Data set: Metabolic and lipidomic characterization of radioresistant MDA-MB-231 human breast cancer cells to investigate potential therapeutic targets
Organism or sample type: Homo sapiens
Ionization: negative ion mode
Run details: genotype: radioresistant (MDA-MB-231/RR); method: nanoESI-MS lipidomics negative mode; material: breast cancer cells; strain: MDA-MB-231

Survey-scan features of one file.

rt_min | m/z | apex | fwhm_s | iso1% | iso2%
0.37 | 593.2 | 4.2e3 | 8 | - | -
0.37 | 861.6 | 3.9e3 | 6 | 76 | -
0.37 | 883.6 | 3.3e3 | 5 | - | -
0.37 | 598.4 | 3.2e3 | 2 | - | -
0.37 | 816.4 | 3.1e3 | 4 | - | -
0.37 | 865.5 | 3.1e3 | 13 | - | -
0.37 | 832.8 | 3.1e3 | 1 | - | -
0.37 | 618.1 | 5.1e3 | 6 | 49 | -
0.37 | 834.7 | 4.0e3 | 4 | - | -
0.37 | 567.7 | 3.9e3 | 1 | - | -
0.37 | 557.3 | 3.8e3 | 2 | - | -
0.37 | 626.1 | 3.7e3 | 8 | - | -
0.37 | 551.8 | 3.3e3 | 3 | - | -
0.37 | 863.6 | 5.0e3 | 4 | 44 | -
0.37 | 596.7 | 4.8e3 | 2 | - | -
0.37 | 550.4 | 4.0e3 | 1 | - | -
0.37 | 617.3 | 3.7e3 | 2 | - | -
0.37 | 634.2 | 3.7e3 | 4 | - | -
0.37 | 1086.6 | 3.4e3 | 18 | - | -
0.37 | 567.5 | 5.4e3 | 9 | - | -
0.37 | 624.0 | 4.5e3 | 6 | - | -
0.37 | 805.8 | 3.8e3 | 3 | - | -
0.37 | 864.6 | 3.1e3 | 6 | - | -
0.38 | 587.3 | 7.1e3 | 1 | - | -
0.38 | 722.5 | 3.8e3 | 10 | - | -
0.38 | 569.2 | 3.7e3 | 10 | - | -
0.38 | 819.7 | 3.1e3 | 3 | - | -
0.38 | 833.7 | 3.1e3 | 1 | - | -
0.38 | 748.5 | 6.4e3 | 6 | 62 | -
0.38 | 632.4 | 4.9e3 | 5 | - | -
0.38 | 721.7 | 4.2e3 | 1 | - | -
0.38 | 792.5 | 3.6e3 | 5 | - | -
0.38 | 1094.9 | 3.4e3 | 2 | - | -
0.38 | 1040.3 | 3.4e3 | 8 | - | -
0.38 | 581.7 | 3.2e3 | 5 | - | -
0.38 | 1030.8 | 3.2e3 | 6 | - | -
0.38 | 610.0 | 7.5e3 | 2 | - | -
0.38 | 789.4 | 7.4e3 | 4 | - | -
0.38 | 1068.7 | 4.2e3 | 2 | - | -
0.38 | 590.3 | 4.2e3 | 2 | - | -
0.38 | 1040.5 | 3.6e3 | 10 | - | -
0.38 | 640.2 | 3.5e3 | 3 | - | -
0.38 | 592.8 | 3.5e3 | 5 | - | -
0.38 | 792.4 | 3.4e3 | 6 | - | -
0.38 | 883.6 | 3.4e3 | 7 | - | -
0.38 | 657.2 | 3.1e3 | 6 | - | -
0.38 | 612.9 | 5.6e3 | 8 | - | -
0.38 | 607.7 | 5.1e3 | 1 | - | -
0.38 | 766.5 | 3.8e3 | 6 | - | -
0.38 | 636.1 | 3.6e3 | 6 | - | -
0.38 | 774.5 | 3.5e3 | 5 | - | -
0.38 | 832.0 | 3.4e3 | 1 | - | -
0.38 | 886.6 | 6.5e3 | 5 | - | -
0.38 | 614.0 | 6.0e3 | 5 | - | -
0.38 | 509.3 | 4.4e3 | 1 | - | -
0.39 | 590.1 | 5.4e3 | 10 | - | -
0.39 | 806.7 | 5.4e3 | 4 | - | -
0.39 | 607.0 | 5.4e3 | 1 | - | -
0.39 | 579.8 | 5.0e3 | 3 | - | -
0.39 | 719.7 | 4.4e3 | 1 | 64 | -
0.39 | 556.2 | 3.5e3 | 2 | - | -
0.39 | 580.8 | 3.3e3 | 1 | - | -
0.39 | 1039.5 | 3.2e3 | 4 | - | -
0.39 | 1042.9 | 3.1e3 | 1 | - | -
0.39 | 566.5 | 7.0e3 | 1 | - | -
0.39 | 568.7 | 5.0e3 | 2 | - | -
0.39 | 784.2 | 4.2e3 | 2 | - | -
0.39 | 775.7 | 3.5e3 | 3 | - | -
0.39 | 561.5 | 5.6e3 | 2 | - | -
0.39 | 539.0 | 5.2e3 | 6 | - | -
0.39 | 509.1 | 5.1e3 | 6 | - | -
0.39 | 784.6 | 4.3e3 | 9 | - | -
0.39 | 635.1 | 4.1e3 | 4 | - | -
0.39 | 639.4 | 3.6e3 | 6 | - | -
0.39 | 762.6 | 3.5e3 | 2 | - | -
0.39 | 624.2 | 3.4e3 | 3 | - | -
0.39 | 1062.8 | 3.4e3 | 4 | - | -
0.39 | 597.2 | 5.4e3 | 2 | - | -
0.39 | 832.2 | 4.7e3 | 10 | - | -
0.39 | 551.8 | 3.5e3 | 2 | - | -
0.39 | 716.6 | 3.2e3 | 2 | - | -
0.40 | 608.8 | 7.0e3 | 6 | - | -
0.40 | 719.6 | 5.6e3 | 5 | - | -
0.40 | 1067.5 | 5.2e3 | 5 | - | -
0.40 | 600.1 | 5.0e3 | 14 | - | -
0.40 | 758.3 | 5.0e3 | 4 | - | -
0.40 | 863.7 | 4.8e3 | 3 | - | -
0.40 | 1068.9 | 4.5e3 | 7 | - | -
0.40 | 631.0 | 4.4e3 | 13 | - | -
0.40 | 594.8 | 4.1e3 | 1 | - | -
0.40 | 630.7 | 3.7e3 | 5 | - | -
0.40 | 511.0 | 3.7e3 | 5 | - | -
0.40 | 808.6 | 7.3e3 | 10 | - | -
0.40 | 784.1 | 4.9e3 | 10 | - | -
0.40 | 549.0 | 3.6e3 | 12 | - | -
0.40 | 844.5 | 3.3e3 | 7 | - | -
0.40 | 806.8 | 6.5e3 | 5 | - | -
0.40 | 613.1 | 5.7e3 | 6 | - | -
0.40 | 557.1 | 5.0e3 | 6 | - | -
0.40 | 615.1 | 4.6e3 | 14 | - | -
